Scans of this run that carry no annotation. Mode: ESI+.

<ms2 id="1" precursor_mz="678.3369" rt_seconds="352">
<mz_array>578.282 579.286 518.260 678.336 387.184 519.264 164.086 622.276 580.288 333.173 623.275 388.185 457.217 244.116</mz_array>
<intensity_array>100.00 35.55 27.93 16.64 9.02 8.96 7.13 6.66 6.36 3.23 2.61 2.25 2.16 2.03</intensity_array>
</ms2>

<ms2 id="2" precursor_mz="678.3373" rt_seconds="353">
<mz_array>578.282 579.285 518.260 678.336 519.263 387.181 164.087 580.289 622.272 333.172 397.192 457.214 186.069 244.116 623.274 388.185 327.159 520.265 382.168</mz_array>
<intensity_array>100.00 35.13 34.23 14.28 10.06 9.72 9.17 5.96 4.68 4.31 2.78 2.71 2.67 2.42 2.19 2.19 2.18 2.16 2.01</intensity_array>
</ms2>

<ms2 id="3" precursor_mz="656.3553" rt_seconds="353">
<mz_array>164.087 347.188 222.133 275.127 388.216 307.155 254.140 165.090 335.151 91.026 556.298 348.191 223.136 86.068 432.208 389.219 247.130 276.129 557.305 208.081 211.127 308.158</mz_array>
<intensity_array>100.00 35.11 33.79 16.06 13.70 11.85 11.40 10.31 9.61 8.86 8.62 7.05 6.20 5.68 4.42 3.53 3.16 3.05 2.90 2.83 2.68 2.41</intensity_array>
</ms2>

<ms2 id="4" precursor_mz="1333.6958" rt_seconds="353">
<mz_array>678.337 578.283 679.341 579.287 622.275 680.343 623.277 387.181 580.286</mz_array>
<intensity_array>100.00 42.36 42.16 12.17 11.54 8.33 3.66 3.51 2.23</intensity_array>
</ms2>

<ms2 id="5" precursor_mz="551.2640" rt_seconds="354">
<mz_array>551.264 523.274 444.181 509.252 225.027 533.279 489.187 164.090 447.217 143.062 511.332 422.245 524.278 548.455 304.170 329.069 95.055 355.182 371.042 495.274 354.930 456.000</mz_array>
<intensity_array>100.00 25.73 8.92 8.76 7.89 7.57 7.42 7.34 6.87 6.08 6.00 5.84 5.84 5.84 5.68 5.52 5.45 5.45 5.37 5.37 5.29 5.29</intensity_array>
</ms2>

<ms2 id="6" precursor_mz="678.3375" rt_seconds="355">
<mz_array>578.283 518.260 579.286 678.337 164.087 519.264 387.182 580.292 333.170 622.272 457.216 397.190 244.116 186.071 388.185 382.166 623.275 327.159</mz_array>
<intensity_array>100.00 33.59 32.13 13.40 11.06 9.99 8.85 6.71 4.75 3.90 3.16 3.13 2.78 2.71 2.34 2.16 2.04 2.03</intensity_array>
</ms2>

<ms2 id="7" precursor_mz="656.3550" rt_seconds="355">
<mz_array>164.087 222.132 347.188 275.128 165.088 307.153 388.216 223.136 91.026 519.166 254.140 335.150 339.187 556.295 289.140 116.045 211.130 292.878 432.201 86.068 343.213 389.223</mz_array>
<intensity_array>100.00 29.30 26.10 23.54 18.19 16.49 13.37 10.31 9.43 8.52 8.46 8.43 6.73 5.58 5.40 4.85 4.76 4.76 4.76 4.73 4.52 4.49</intensity_array>
</ms2>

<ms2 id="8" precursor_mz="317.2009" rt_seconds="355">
<mz_array>315.152 119.061 157.080 161.075 173.116 169.080 159.096 145.079 105.043 177.071 121.077 171.096 149.074 133.077 143.064 197.031 107.059 135.095 131.062 185.028 81.041 167.018</mz_array>
<intensity_array>100.00 16.30 12.81 10.05 9.95 9.61 9.56 9.05 8.86 8.51 8.10 7.95 7.49 7.46 7.24 7.15 7.12 7.05 6.27 6.22 5.93 5.88</intensity_array>
</ms2>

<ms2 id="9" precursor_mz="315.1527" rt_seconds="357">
<mz_array>315.152 215.043 97.940 243.077 207.052 219.053 185.029 197.031 179.018 237.065 128.961 133.077 107.059 105.042 225.062 131.061 167.019 277.100 110.948 145.079 203.041 93.042</mz_array>
<intensity_array>100.00 4.10 3.88 3.84 3.67 3.55 3.37 3.32 3.02 2.99 2.97 2.86 2.64 2.62 2.58 2.55 2.52 2.52 2.49 2.44 2.39 2.28</intensity_array>
</ms2>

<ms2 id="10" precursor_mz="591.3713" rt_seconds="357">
<mz_array>315.153 333.164 316.156 334.168 317.156</mz_array>
<intensity_array>100.00 28.61 19.79 5.74 2.57</intensity_array>
</ms2>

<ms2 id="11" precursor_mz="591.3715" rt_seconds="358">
<mz_array>315.153 333.165 316.156 313.136 334.166 331.147 317.156 589.391</mz_array>
<intensity_array>100.00 34.67 20.06 6.60 6.60 4.53 3.77 2.39</intensity_array>
</ms2>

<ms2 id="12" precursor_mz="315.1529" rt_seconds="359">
<mz_array>315.152 145.079 147.095 105.043 131.062 159.096 133.076 119.060 215.043 313.131 197.116 157.079 169.080 117.046 135.093 147.059 95.057 173.117 79.025 161.076 109.039 167.017</mz_array>
<intensity_array>100.00 18.65 18.62 18.54 16.54 14.59 14.47 13.18 10.66 10.55 10.40 10.02 8.93 8.14 7.95 7.95 7.87 7.76 7.73 7.39 7.27 7.16</intensity_array>
</ms2>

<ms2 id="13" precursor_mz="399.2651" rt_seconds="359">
<mz_array>399.264 303.151 370.265 315.155 352.252 373.223 339.180 355.208 159.095 313.134 316.159 321.165 120.053 337.190 175.093 307.152 333.164 145.078 116.046 134.019 117.936 133.952</mz_array>
<intensity_array>100.00 15.80 9.04 6.34 6.18 6.09 4.81 4.77 3.77 3.77 3.77 3.73 3.69 3.65 3.52 3.52 3.52 3.48 3.40 3.36 3.19 3.15</intensity_array>
</ms2>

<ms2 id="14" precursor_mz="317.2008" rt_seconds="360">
<mz_array>315.153 119.060 157.079 105.044 159.095 147.096 133.078 177.071 131.063 145.079 107.058 171.099 93.042 161.075 173.111 104.974 147.059 175.090 197.115 135.057 173.074 123.058</mz_array>
<intensity_array>100.00 33.42 19.21 18.97 18.58 17.48 17.04 16.39 16.05 16.05 15.31 15.11 13.48 13.48 12.54 11.29 10.30 10.25 10.00 9.81 9.81 9.41</intensity_array>
</ms2>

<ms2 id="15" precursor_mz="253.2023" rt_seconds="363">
<mz_array>95.057 105.042 93.042 81.040 161.112 133.077 109.075 91.026 119.061 147.094 135.094 107.059 217.178 121.076 79.023 83.055 123.055 123.095 67.022 97.037 69.037 175.129</mz_array>
<intensity_array>100.00 64.11 63.28 58.84 57.23 56.05 53.37 51.86 51.71 51.42 47.02 36.82 34.62 33.52 30.25 26.88 24.66 20.53 19.37 19.37 16.64 15.53</intensity_array>
</ms2>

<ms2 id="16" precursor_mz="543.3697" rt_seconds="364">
<mz_array>309.163 291.151 310.166 327.174 292.154 328.178 311.169</mz_array>
<intensity_array>100.00 31.01 18.38 18.04 6.55 3.53 2.50</intensity_array>
</ms2>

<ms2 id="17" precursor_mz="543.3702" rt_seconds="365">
<mz_array>309.163 291.151 327.175 310.168 307.144 328.181 292.152 315.153 311.166 289.135 225.031 541.336</mz_array>
<intensity_array>100.00 41.60 25.51 17.14 6.92 6.89 6.75 2.70 2.63 2.58 2.39 2.03</intensity_array>
</ms2>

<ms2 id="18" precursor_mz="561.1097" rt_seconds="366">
<mz_array>561.109 559.132 309.163 307.124 327.173 543.102 310.171 305.109 311.174 357.057 119.060 291.152 135.094 541.357 545.089 325.138 223.049 524.317 541.405 517.313 105.044 297.163</mz_array>
<intensity_array>100.00 10.14 8.72 3.47 2.71 2.62 2.53 1.52 1.50 1.45 1.36 1.29 1.16 1.09 1.08 1.00 0.94 0.92 0.89 0.85 0.81 0.81</intensity_array>
</ms2>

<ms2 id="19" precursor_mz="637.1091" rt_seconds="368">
<mz_array>637.109 517.325 619.096 309.163 620.098 621.099 164.899 634.153 518.335 635.147 310.165 291.151 142.914 359.031</mz_array>
<intensity_array>100.00 3.81 2.22 1.92 1.67 1.24 1.11 1.04 0.89 0.72 0.70 0.68 0.63 0.55</intensity_array>
</ms2>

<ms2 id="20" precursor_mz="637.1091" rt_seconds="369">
<mz_array>637.107 517.324 635.147 339.158 634.151 518.328 164.898 297.164 357.161 635.404 635.298 619.099 515.307 343.212 309.170 595.337 142.921 323.110 497.298 315.150 149.112 340.156</mz_array>
<intensity_array>100.00 43.02 18.77 16.26 12.31 12.02 10.91 8.44 6.84 6.22 5.76 5.44 4.98 4.53 4.36 4.36 4.08 4.03 4.03 3.70 3.58 3.58</intensity_array>
</ms2>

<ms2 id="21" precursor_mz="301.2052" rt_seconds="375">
<mz_array>133.078 145.078 119.061 131.061 159.096 161.111 105.044 107.060 147.094 117.046 91.026 93.042 95.058 173.112 175.129 121.076 81.041 143.065 129.046 149.073 183.097 135.092</mz_array>
<intensity_array>100.00 76.56 75.05 66.46 63.57 63.43 60.60 54.83 46.53 44.34 42.02 41.89 38.70 38.38 29.91 28.52 27.27 26.44 25.88 25.81 25.68 23.05</intensity_array>
</ms2>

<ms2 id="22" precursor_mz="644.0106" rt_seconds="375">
<mz_array>341.170 342.174 359.181 343.174</mz_array>
<intensity_array>100.00 23.79 10.77 3.23</intensity_array>
</ms2>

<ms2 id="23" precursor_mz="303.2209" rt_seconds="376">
<mz_array>133.078 119.061 147.095 303.220 91.026 145.079 105.043 161.112 121.076 131.062 93.042 175.129 107.059 159.096 135.093 95.058 109.075 81.040 173.112 117.045 149.110 171.096</mz_array>
<intensity_array>100.00 87.50 81.74 73.24 63.43 61.47 60.84 56.88 55.42 52.44 50.98 49.61 45.97 42.21 41.24 40.43 31.91 29.20 28.44 26.83 26.00 25.32</intensity_array>
</ms2>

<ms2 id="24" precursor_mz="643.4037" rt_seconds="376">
<mz_array>341.170 342.173 359.181 339.184 343.175 360.184</mz_array>
<intensity_array>100.00 23.05 10.88 6.11 3.02 2.19</intensity_array>
</ms2>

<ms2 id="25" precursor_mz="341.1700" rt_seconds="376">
<mz_array>341.170 251.081 223.051 241.060 229.058 171.013 184.021 165.002 201.026 205.036 202.036 183.015 193.035 104.975 153.001 211.049 233.070 128.963 122.988 166.010 110.949 189.024</mz_array>
<intensity_array>100.00 4.41 4.28 4.16 3.53 3.46 3.38 3.35 3.34 2.82 2.82 2.79 2.41 2.38 2.14 2.10 2.07 2.00 1.95 1.82 1.79 1.79</intensity_array>
</ms2>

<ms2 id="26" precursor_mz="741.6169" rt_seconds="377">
<mz_array>741.616 380.309 381.313 439.385 116.045 441.254 440.387 399.064 265.240 398.320 382.314 336.316 341.174 334.301 442.260 347.186 397.068 357.147</mz_array>
<intensity_array>100.00 44.80 11.92 8.93 6.79 3.55 2.84 2.30 1.97 1.54 1.38 1.34 1.31 1.10 1.01 0.99 0.99 0.94</intensity_array>
</ms2>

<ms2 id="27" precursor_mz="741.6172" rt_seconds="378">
<mz_array>741.617 380.309 381.312 439.385 116.045 441.254 341.170 440.390 265.240 398.321 382.316 334.303 419.271 336.317</mz_array>
<intensity_array>100.00 43.58 11.57 9.64 6.38 4.56 3.36 2.75 2.17 1.60 1.47 1.22 1.06 0.89</intensity_array>
</ms2>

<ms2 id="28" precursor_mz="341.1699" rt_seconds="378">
<mz_array>341.169 110.949 211.047 201.027 229.060 192.029 241.062 183.015 111.959 171.014 104.973 97.940 251.081 141.001 193.032 210.039 202.035 184.021 215.041 335.185 118.990 189.025</mz_array>
<intensity_array>100.00 5.25 5.25 4.90 4.34 4.28 4.26 4.23 3.62 3.25 3.24 3.21 3.16 2.95 2.88 2.69 2.56 2.55 2.45 2.33 2.31 2.13</intensity_array>
</ms2>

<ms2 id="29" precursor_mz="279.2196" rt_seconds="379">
<mz_array>95.058 81.040 109.075 67.023 123.092 107.059 121.076 79.024 131.062 93.042 135.093 137.109 91.026 119.061 105.044 145.078 149.110 161.111 147.094 159.096 133.078 110.078</mz_array>
<intensity_array>100.00 92.43 50.34 32.15 26.98 16.33 15.54 14.32 14.00 13.10 10.36 9.03 8.47 8.04 7.62 7.57 6.73 6.38 6.29 6.20 6.10 6.08</intensity_array>
</ms2>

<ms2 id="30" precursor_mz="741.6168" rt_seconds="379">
<mz_array>741.617 380.309 381.313 439.385 116.046 440.388 265.241 398.320 336.317 382.313 441.252 347.190</mz_array>
<intensity_array>100.00 39.79 11.34 8.86 4.72 2.67 2.15 1.83 1.50 1.40 1.09 0.86</intensity_array>
</ms2>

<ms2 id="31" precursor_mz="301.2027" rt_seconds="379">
<mz_array>119.061 133.078 161.112 121.077 105.043 145.078 91.025 93.042 147.094 131.062 135.093 107.059 95.057 159.096 81.040 173.111 171.096 175.128 109.075 79.025 221.139 187.130</mz_array>
<intensity_array>100.00 87.70 71.73 66.85 64.60 64.11 63.62 60.99 60.55 52.29 50.78 43.29 42.72 34.40 29.98 29.35 29.10 29.05 27.05 25.88 22.95 21.98</intensity_array>
</ms2>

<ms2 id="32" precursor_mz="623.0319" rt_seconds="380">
<mz_array>623.031 540.004 347.187 341.170 477.985 342.173 558.016 393.964 475.991 455.984 413.970 323.186 541.007 348.191 415.967 331.945 351.952 457.978 343.176 289.932</mz_array>
<intensity_array>100.00 79.73 58.57 33.23 28.55 23.65 22.42 16.22 15.64 13.75 10.03 9.92 9.24 9.11 8.24 7.54 5.88 4.67 3.86 3.50</intensity_array>
</ms2>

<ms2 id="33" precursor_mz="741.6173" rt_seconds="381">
<mz_array>741.617 380.309 381.312 439.384 116.045 440.388 265.240 382.315 398.322 441.254 347.188 70.034 336.318</mz_array>
<intensity_array>100.00 45.95 12.90 8.83 6.73 2.45 2.05 1.94 1.84 1.41 1.38 0.98 0.96</intensity_array>
</ms2>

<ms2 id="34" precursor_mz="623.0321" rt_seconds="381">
<mz_array>623.032 540.004 477.986 558.016 475.990 393.964 455.983 341.169 413.970 347.186 415.967 541.006 342.172 331.945 351.951 289.932 323.185</mz_array>
<intensity_array>100.00 74.63 26.33 24.21 15.57 13.36 11.74 10.90 9.38 9.02 8.73 8.60 8.02 7.31 5.42 4.66 3.92</intensity_array>
</ms2>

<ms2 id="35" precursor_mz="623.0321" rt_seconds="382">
<mz_array>623.032 540.004 477.985 558.015 475.990 393.964 455.983 341.169 413.971 415.967 541.007 331.945 351.952 342.173 289.931 347.186 457.982 323.187 478.983 291.928</mz_array>
<intensity_array>100.00 89.16 31.70 26.86 17.98 16.96 16.57 10.39 10.37 9.97 9.76 9.67 6.50 6.21 5.45 5.20 4.75 4.52 3.94 3.81</intensity_array>
</ms2>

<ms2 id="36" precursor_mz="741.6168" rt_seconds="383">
<mz_array>741.617 380.309 381.312 439.384 116.045 440.387 265.240 382.316 398.321 299.051 336.319 334.301</mz_array>
<intensity_array>100.00 42.55 12.41 7.32 6.68 2.88 2.43 2.08 1.55 1.10 1.01 0.86</intensity_array>
</ms2>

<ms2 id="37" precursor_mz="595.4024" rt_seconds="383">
<mz_array>335.180 317.169 336.183 318.172 353.192 337.186 319.171</mz_array>
<intensity_array>100.00 77.49 21.66 16.92 3.93 2.36 2.09</intensity_array>
</ms2>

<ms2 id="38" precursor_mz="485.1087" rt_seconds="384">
<mz_array>485.108 301.048 227.025 223.048 283.036 225.041 224.047 209.011 299.052 302.049 281.041 226.027 300.050 251.030</mz_array>
<intensity_array>100.00 2.60 1.55 1.26 1.24 1.15 1.02 0.83 0.78 0.66 0.64 0.63 0.60 0.54</intensity_array>
</ms2>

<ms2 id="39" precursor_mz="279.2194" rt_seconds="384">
<mz_array>266.986 95.058 265.007 81.041 248.975 109.075 225.026 93.041 121.077 135.094 67.024 107.058 73.015 117.044 79.024 91.027 266.008 105.042 267.988 145.078 149.110 173.112</mz_array>
<intensity_array>100.00 59.47 58.69 46.95 39.38 38.43 31.67 25.63 18.20 17.99 16.54 15.06 14.51 14.34 12.29 12.26 11.71 11.50 10.63 9.78 9.39 9.30</intensity_array>
</ms2>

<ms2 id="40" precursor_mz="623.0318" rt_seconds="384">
<mz_array>623.032 540.004 477.985 558.015 475.990 393.964 455.982 413.970 415.966 331.945 541.005 351.953 457.980 269.924 289.933 478.983</mz_array>
<intensity_array>100.00 76.24 29.03 25.14 16.94 16.05 11.81 10.57 9.49 8.89 8.32 5.57 4.71 4.26 3.86 3.43</intensity_array>
</ms2>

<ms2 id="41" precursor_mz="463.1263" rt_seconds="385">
<mz_array>299.050 225.027 223.048 281.039 300.051 207.015 226.028 301.048 224.048 284.998 355.061 282.039 227.023 149.023 266.986 283.025 167.035 297.071 208.016 356.061 285.998 265.007</mz_array>
<intensity_array>100.00 84.67 64.65 40.97 29.30 23.36 18.15 15.69 14.37 14.16 12.38 11.88 8.72 8.12 8.05 7.76 7.28 5.21 4.96 4.83 4.26 3.25</intensity_array>
</ms2>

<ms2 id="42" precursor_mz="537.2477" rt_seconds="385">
<mz_array>537.248 509.250 501.073 371.044 502.076 510.254 503.068 315.032 449.192 421.199 436.223 353.032 297.019 372.045 409.233 481.256 279.011 508.207 251.029 355.058 407.180 450.196</mz_array>
<intensity_array>100.00 20.91 12.98 8.50 7.86 7.36 4.83 4.69 4.40 3.69 2.68 2.50 2.43 2.42 2.41 2.33 2.31 2.02 1.93 1.69 1.61 1.51</intensity_array>
</ms2>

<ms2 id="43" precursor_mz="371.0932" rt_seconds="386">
<mz_array>284.998 266.986 299.050 268.966 73.016 285.997 281.039 286.995 283.019 149.022 167.035 300.052 267.985 91.029 303.009 355.060 269.965 265.007 250.954 301.049 270.963 225.027</mz_array>
<intensity_array>100.00 49.00 37.62 29.83 24.08 19.78 18.03 13.39 12.96 9.83 9.10 9.02 8.12 7.92 7.70 7.68 7.25 5.99 5.43 5.25 4.88 4.12</intensity_array>
</ms2>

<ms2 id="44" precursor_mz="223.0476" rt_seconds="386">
<mz_array>208.995 207.015 190.982 209.996 208.015 191.983 210.992 169.015 192.980 151.002 73.017 196.957 189.003 214.968 162.949 194.979 132.990 178.946</mz_array>
<intensity_array>100.00 80.18 73.00 12.73 11.31 10.70 7.94 6.58 5.75 5.52 4.67 4.61 4.15 3.78 2.57 2.44 2.19 2.02</intensity_array>
</ms2>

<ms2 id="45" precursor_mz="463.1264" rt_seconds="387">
<mz_array>299.051 225.027 223.048 281.039 300.051 207.015 226.028 301.049 284.998 224.049 282.039 227.023 355.062 283.023 149.023 266.986 167.035 208.016 297.071 285.998 73.016 265.006</mz_array>
<intensity_array>100.00 88.38 60.06 39.72 29.08 23.50 20.63 14.43 13.85 12.78 12.13 9.91 9.89 9.13 8.01 7.10 7.07 4.76 4.44 4.31 3.89 3.74</intensity_array>
</ms2>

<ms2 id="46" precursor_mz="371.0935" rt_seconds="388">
<mz_array>284.998 266.987 299.049 268.967 73.015 281.039 285.997 283.018 303.008 267.987 269.967 286.999 149.024 91.029 300.056 355.061 167.035 265.004 270.957 301.049 151.001 225.026</mz_array>
<intensity_array>100.00 44.04 34.55 28.39 21.22 17.15 16.83 13.79 11.85 11.47 10.47 9.79 9.37 9.34 7.78 5.80 5.67 4.62 4.35 4.06 3.83 3.51</intensity_array>
</ms2>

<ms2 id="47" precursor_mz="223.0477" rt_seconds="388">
<mz_array>208.994 190.983 207.015 209.993 208.016 210.991 191.984 169.016 196.956 192.978 150.999 91.028 189.004 214.970 178.946 180.961 170.994 198.971 162.947 164.967 177.938 188.978</mz_array>
<intensity_array>100.00 62.35 57.18 17.31 10.70 9.79 8.69 8.60 6.11 5.92 5.45 3.87 3.68 3.23 3.12 2.74 2.71 2.46 2.43 2.29 2.27 2.21</intensity_array>
</ms2>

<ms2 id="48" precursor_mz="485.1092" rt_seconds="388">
<mz_array>485.108 301.048 227.025 225.026 347.187 251.028 299.049 282.041 226.025 209.011 224.050 300.050 223.049 283.037</mz_array>
<intensity_array>100.00 2.43 2.26 1.52 1.21 1.17 1.09 1.09 1.00 0.75 0.75 0.72 0.71 0.70</intensity_array>
</ms2>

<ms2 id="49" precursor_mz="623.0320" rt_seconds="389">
<mz_array>623.031 540.004 477.985 558.016 475.990 393.964 455.984 415.966 413.971 541.006 331.944 351.951 289.931 457.980 353.948</mz_array>
<intensity_array>100.00 77.58 28.39 25.15 16.20 14.28 14.23 10.52 9.60 9.04 6.61 5.71 4.13 3.85 3.61</intensity_array>
</ms2>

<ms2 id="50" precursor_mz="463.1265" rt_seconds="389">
<mz_array>299.051 225.027 223.048 281.039 300.051 207.015 226.028 284.998 301.049 224.049 227.024 283.022 355.062 282.040 167.035 149.023 266.985 297.071 208.016 285.999 356.062 265.007</mz_array>
<intensity_array>100.00 88.96 61.23 36.79 31.93 22.12 18.55 15.53 12.95 12.83 10.69 10.07 9.97 9.66 8.36 6.68 6.25 5.27 4.88 4.18 4.09 3.99</intensity_array>
</ms2>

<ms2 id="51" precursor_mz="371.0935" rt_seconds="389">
<mz_array>284.997 266.986 285.999 268.964 299.052 73.016 286.996 269.963 265.004 167.036 281.039 283.016 149.021 169.018 91.030 303.012 250.959 301.047 267.983 207.015 270.958 97.039</mz_array>
<intensity_array>100.00 55.96 34.20 29.69 23.00 21.70 17.71 17.55 13.67 12.49 11.93 11.87 11.19 10.29 8.55 8.21 8.04 7.09 7.03 6.98 6.70 5.91</intensity_array>
</ms2>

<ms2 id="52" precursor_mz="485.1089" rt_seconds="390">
<mz_array>485.108 301.048 223.050 227.027 225.028 300.050 283.038 226.029 347.185 299.050 209.013 281.039 284.031 286.996 224.050 282.042 285.018 228.027</mz_array>
<intensity_array>100.00 3.38 3.08 2.63 2.47 1.70 1.66 1.55 1.52 1.50 0.93 0.88 0.85 0.79 0.75 0.62 0.60 0.58</intensity_array>
</ms2>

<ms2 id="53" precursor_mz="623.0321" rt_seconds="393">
<mz_array>623.032 540.004 477.986 558.015 475.990 393.963 455.982 413.972 415.967 331.945 541.006 351.951 289.931 457.978 373.957 333.940 269.924</mz_array>
<intensity_array>100.00 83.46 28.96 28.41 17.83 17.22 16.17 12.62 10.52 8.72 8.32 6.22 5.55 5.12 4.18 3.56 3.50</intensity_array>
</ms2>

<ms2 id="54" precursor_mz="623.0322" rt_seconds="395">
<mz_array>623.032 540.004 477.986 558.015 475.990 393.964 455.982 413.970 415.967 331.944 541.006 351.952 536.238 457.980 289.933 269.926 367.188 491.205 353.945</mz_array>
<intensity_array>100.00 81.62 31.32 25.83 17.69 15.62 15.51 10.70 10.61 9.77 8.35 6.25 5.73 5.12 4.83 4.22 4.01 3.78 3.68</intensity_array>
</ms2>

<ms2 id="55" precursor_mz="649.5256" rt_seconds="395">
<mz_array>433.435 415.424 434.437 109.075 97.074 95.058 416.427 123.091 137.109 451.446 111.091 125.108 81.040 135.095 452.448 83.056 151.126 487.467 343.184 165.143 435.441 391.389</mz_array>
<intensity_array>100.00 50.59 35.89 19.80 16.70 14.70 14.27 13.65 12.73 12.10 11.38 10.77 7.48 6.67 6.40 6.11 5.56 4.84 4.54 4.53 4.51 4.26</intensity_array>
</ms2>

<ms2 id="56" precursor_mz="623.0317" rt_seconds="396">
<mz_array>623.032 540.004 477.985 558.014 475.990 393.963 455.982 413.970 415.968 367.186 541.006 331.944 351.952 457.978 289.931 353.946 290.916 478.985 269.925 395.959 373.957</mz_array>
<intensity_array>100.00 88.54 31.78 29.07 19.75 19.43 17.16 11.78 11.30 10.99 10.83 10.41 8.55 5.84 5.44 4.80 4.31 4.27 4.19 4.01 3.67</intensity_array>
</ms2>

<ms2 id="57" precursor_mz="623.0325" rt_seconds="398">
<mz_array>623.032 540.003 477.986 558.014 393.964 475.990 455.982 413.971 415.967 541.008 331.944 351.952 621.231 533.211 474.234 620.222 473.225 538.255 289.932 534.223 565.244 457.978</mz_array>
<intensity_array>100.00 82.16 31.71 29.64 19.33 19.14 15.36 11.89 10.01 9.94 9.72 8.71 6.88 6.79 6.71 6.59 6.44 6.30 5.29 4.92 4.82 4.31</intensity_array>
</ms2>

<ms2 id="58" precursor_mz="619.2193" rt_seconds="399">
<mz_array>540.004 532.208 472.222 619.219 477.985 558.015 473.226 534.223 455.983 475.990 533.211 393.964 498.200 474.235 497.194 415.966 488.215 413.970 331.943 499.206 487.207 471.215</mz_array>
<intensity_array>100.00 60.84 58.25 57.91 37.11 33.72 23.54 22.94 21.50 20.84 20.68 20.00 19.29 16.26 15.31 14.94 13.62 12.51 11.15 11.13 10.12 9.74</intensity_array>
</ms2>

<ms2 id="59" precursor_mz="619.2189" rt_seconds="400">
<mz_array>474.237 534.224 472.222 540.004 532.209 619.219 473.226 499.209 500.216 475.240 535.228 490.232 561.212 533.213 477.985 498.201 558.016 489.223 501.222 517.221 488.217 497.194</mz_array>
<intensity_array>100.00 99.22 59.03 54.35 52.34 43.63 32.86 29.61 29.10 27.64 27.25 20.78 20.13 19.81 19.47 18.97 18.68 15.75 13.15 12.67 12.46 12.37</intensity_array>
</ms2>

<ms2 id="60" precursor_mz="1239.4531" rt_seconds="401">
<mz_array>621.234 622.237 619.218 620.222 623.241 534.224 625.265 474.237</mz_array>
<intensity_array>100.00 38.53 36.50 14.92 7.60 4.12 2.99 2.13</intensity_array>
</ms2>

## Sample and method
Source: Cyanobacteria
Acquired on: maXis
This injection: method: C18 reversed phase, ESI, maXis Q-TOF
Study: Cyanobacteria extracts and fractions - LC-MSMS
